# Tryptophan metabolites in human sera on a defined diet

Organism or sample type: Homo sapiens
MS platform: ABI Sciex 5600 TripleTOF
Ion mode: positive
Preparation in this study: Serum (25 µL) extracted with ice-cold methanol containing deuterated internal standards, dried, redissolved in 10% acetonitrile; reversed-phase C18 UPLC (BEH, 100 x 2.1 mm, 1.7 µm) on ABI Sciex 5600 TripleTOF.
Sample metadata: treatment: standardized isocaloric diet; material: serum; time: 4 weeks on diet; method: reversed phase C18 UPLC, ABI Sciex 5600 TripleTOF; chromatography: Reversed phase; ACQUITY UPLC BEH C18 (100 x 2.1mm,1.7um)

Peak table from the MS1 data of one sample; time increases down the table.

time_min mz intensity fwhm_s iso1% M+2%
15.64 111.090 2.1e2 18 - -
15.64 389.243 1.8e2 14 - -
15.64 475.363 1.7e2 23 - -
15.64 355.233 1.7e2 11 - -
15.64 355.154 1.7e2 18 - -
15.64 251.156 1.7e2 34 - -
15.64 363.121 1.5e2 34 - -
15.64 261.249 1.5e2 25 - -
15.64 164.164 1.4e2 21 - -
15.64 358.355 1.3e2 37 - -
15.64 193.142 1.1e2 18 - -
15.64 211.193 1.0e2 21 - -
15.68 143.121 1.0e3 14 - -
15.68 195.196 8.8e2 14 - -
15.68 241.244 8.6e2 14 - -
15.68 463.400 8.5e2 18 - -
15.68 395.264 8.2e2 11 - -
15.68 167.161 7.8e2 14 - -
15.68 327.268 7.3e2 16 25 -
15.68 177.183 7.1e2 14 - -
15.68 281.281 6.7e2 14 - -
15.68 153.143 6.3e2 14 - -
15.68 113.142 6.2e2 16 - -
15.68 495.193 6.2e2 9 - -
15.68 127.160 5.8e2 14 - -
15.68 129.103 5.7e2 14 - -
15.68 373.321 5.6e2 46 33 -
15.68 149.147 5.4e2 16 - -
15.68 199.227 5.4e2 14 - -
15.68 141.178 4.8e2 14 - -
15.68 282.405 4.5e2 16 - -
15.68 223.231 4.1e2 14 - -
15.68 135.130 3.9e2 21 - -
15.68 448.407 3.9e2 37 - -
15.68 151.163 3.8e2 18 - -
15.68 354.230 3.7e2 23 - -
15.68 155.195 3.6e2 14 - -
15.68 99.125 3.6e2 14 - -
15.68 293.175 3.5e2 18 - -
15.68 411.299 3.3e2 9 - -
15.68 85.107 3.2e2 16 - -
15.68 367.262 3.2e2 9 - -
15.68 115.086 3.1e2 14 - -
15.68 336.218 2.9e2 21 - -
15.68 223.267 2.8e2 14 - -
15.68 452.431 2.5e2 18 - -
15.68 205.218 2.5e2 18 - -
15.68 169.213 2.4e2 11 - -
15.68 384.253 2.2e2 14 - -
15.68 437.384 2.1e2 9 - -
15.68 311.293 2.1e2 34 - -
15.68 405.387 1.9e2 18 - -
15.68 97.109 1.9e2 37 - -
15.68 293.244 1.6e2 28 - -
15.68 97.073 1.5e2 9 - -
15.68 81.076 1.3e2 46 - -
15.68 301.111 1.1e2 39 - -
15.72 261.179 5.3e2 34 - -
15.72 445.384 4.9e2 30 - -
15.72 433.423 4.5e2 18 - -
15.72 483.429 4.4e2 21 - -
15.72 367.377 3.4e2 16 - -
15.72 364.308 3.4e2 21 - -
15.72 299.174 3.3e2 16 - -
15.72 477.379 3.0e2 28 - -
15.72 435.403 2.5e2 21 - -
15.72 417.388 2.3e2 9 - -
15.72 416.332 2.2e2 21 - -
15.72 280.196 1.9e2 74 - -
15.72 330.288 1.9e2 34 - -
15.72 415.405 1.8e2 16 - -
15.72 417.294 1.7e2 28 - -
15.72 405.347 1.7e2 16 - -
15.72 355.327 1.7e2 25 - -
15.72 491.391 1.6e2 30 - -
15.72 225.210 1.4e2 23 - -
15.72 107.095 1.1e2 11 - -
15.76 381.311 6.8e2 14 - -
15.76 223.195 6.0e2 12 - -
15.76 350.244 3.5e2 25 - -
15.76 352.242 2.3e2 23 - -
15.76 457.393 1.8e2 18 - -
15.76 285.162 1.5e2 14 - -
15.76 271.148 1.4e2 23 - -
15.79 493.177 7.7e2 9 - -
15.79 182.175 2.5e2 7 - -
15.83 393.136 8.9e2 12 - -
15.83 353.222 5.5e2 11 - -
15.83 415.206 4.5e2 11 - -
15.83 307.299 4.5e2 21 - -
15.83 466.236 4.4e2 12 - -
15.83 425.418 3.6e2 12 - -
15.83 291.304 3.4e2 21 - -
15.83 304.291 3.1e2 25 - -
15.83 489.383 3.1e2 25 - -
15.83 490.420 2.8e2 9 - -
15.83 340.326 2.3e2 18 - -
15.83 423.400 2.1e2 23 - -
15.83 427.301 1.9e2 37 - -
15.83 361.356 1.7e2 16 - -
15.87 341.310 1.0e3 9 - -
15.87 297.277 9.2e2 9 - -
15.87 465.416 7.1e2 12 - -
15.87 342.320 4.6e2 53 - -
15.87 337.277 3.7e2 34 - -
15.87 255.229 3.0e2 21 - -
15.87 236.195 2.7e2 48 - -
15.87 336.323 1.4e2 14 - -
15.87 215.150 1.3e2 32 - -
15.87 194.139 1.3e2 48 - -
15.87 411.357 1.2e2 21 - -
15.87 115.104 1.1e2 44 - -
15.91 267.300 5.6e2 16 - -
15.91 397.277 4.1e2 25 41 -
15.91 431.334 3.9e2 21 - -
15.91 461.383 3.7e2 11 - -
15.91 345.322 2.7e2 32 - -
15.91 439.398 1.9e2 9 - -
15.91 323.266 1.6e2 23 - -
15.91 341.242 1.3e2 14 - -
15.91 340.392 1.2e2 30 - -
15.91 327.182 1.2e2 16 - -
15.91 311.221 1.1e2 18 - -
15.95 253.246 3.3e2 7 - -
15.95 319.303 3.1e2 18 - -
15.95 421.382 2.5e2 41 - -
15.95 409.266 2.2e2 16 - -
15.95 331.302 1.7e2 18 - -
15.95 449.383 1.3e2 18 - -
15.95 351.223 1.3e2 34 - -
15.99 423.307 7.9e2 21 22 -
15.99 142.137 4.4e2 23 - -
15.99 286.317 3.6e2 16 - -
15.99 212.224 2.8e2 23 - -
15.99 161.149 2.2e2 39 - -
15.99 384.374 1.9e2 57 - -
15.99 395.374 1.6e2 25 - -
15.99 217.219 1.5e2 18 - -
15.99 203.202 1.5e2 25 - -
15.99 439.287 1.4e2 23 - -
15.99 307.265 1.4e2 32 - -
15.99 291.267 1.4e2 32 - -
15.99 165.145 1.4e2 23 - -
15.99 291.192 1.1e2 14 - -
16.02 435.327 9.6e2 7 - -
16.02 184.189 8.6e2 14 - -
16.02 198.207 8.5e2 14 15 -
16.02 170.172 6.9e2 14 22 -
16.02 224.226 6.1e2 14 - -
16.02 165.181 5.6e2 14 - -
16.02 210.209 5.5e2 14 - -
16.02 399.272 5.4e2 21 71 -
16.02 238.245 3.6e2 23 - -
16.02 349.228 3.2e2 64 - -
16.02 408.261 2.9e2 9 - -
16.02 376.332 1.6e2 14 - -
16.02 268.302 1.3e2 14 - -
16.02 284.329 1.2e2 32 - -
16.06 281.155 7.1e2 18 - -
16.06 156.154 6.9e2 14 - -
16.06 179.199 5.8e2 16 22 -
16.06 364.263 5.1e2 28 - -
16.06 196.191 5.1e2 16 - -
16.06 297.281 4.8e2 23 - -
16.06 249.213 4.6e2 11 - -
16.06 128.120 3.6e2 23 - -
16.06 229.169 3.2e2 21 - -
16.06 95.093 2.7e2 37 - -
16.06 189.184 2.5e2 41 - -
16.06 193.180 2.5e2 37 - -
16.06 179.162 1.9e2 37 - -
16.06 168.157 1.8e2 25 - -
16.06 262.284 1.7e2 23 - -
16.06 147.131 1.7e2 23 - -
16.06 257.277 1.7e2 46 - -
16.06 283.152 1.5e2 53 - -
16.06 111.090 1.3e2 23 - -
16.06 493.452 1.3e2 14 - -
16.06 234.119 1.3e2 34 - -
16.06 432.411 1.1e2 41 - -
16.06 381.238 1.0e2 37 - -
16.10 293.320 4.4e2 16 - -
16.10 381.344 3.5e2 14 - -
16.10 136.075 1.6e2 32 - -
16.10 245.108 9.0e1 12 - -
16.14 479.434 4.5e2 12 - -
16.14 475.440 3.8e2 14 - -
16.14 442.359 3.7e2 62 - -
16.14 363.332 3.1e2 14 - -
16.14 453.380 2.1e2 23 - -
16.14 372.212 1.5e2 23 - -
16.14 428.304 1.1e2 18 - -
16.18 429.315 7.7e2 12 - -
16.18 69.999 1.9e2 46 - -
16.18 61.044 1.6e2 69 - -
16.18 407.330 1.4e2 11 - -
16.18 185.136 9.5e1 37 - -
16.22 100.084 1.1e2 21 - -
16.25 380.326 8.0e2 7 - -
16.25 159.626 7.0e2 9 - -
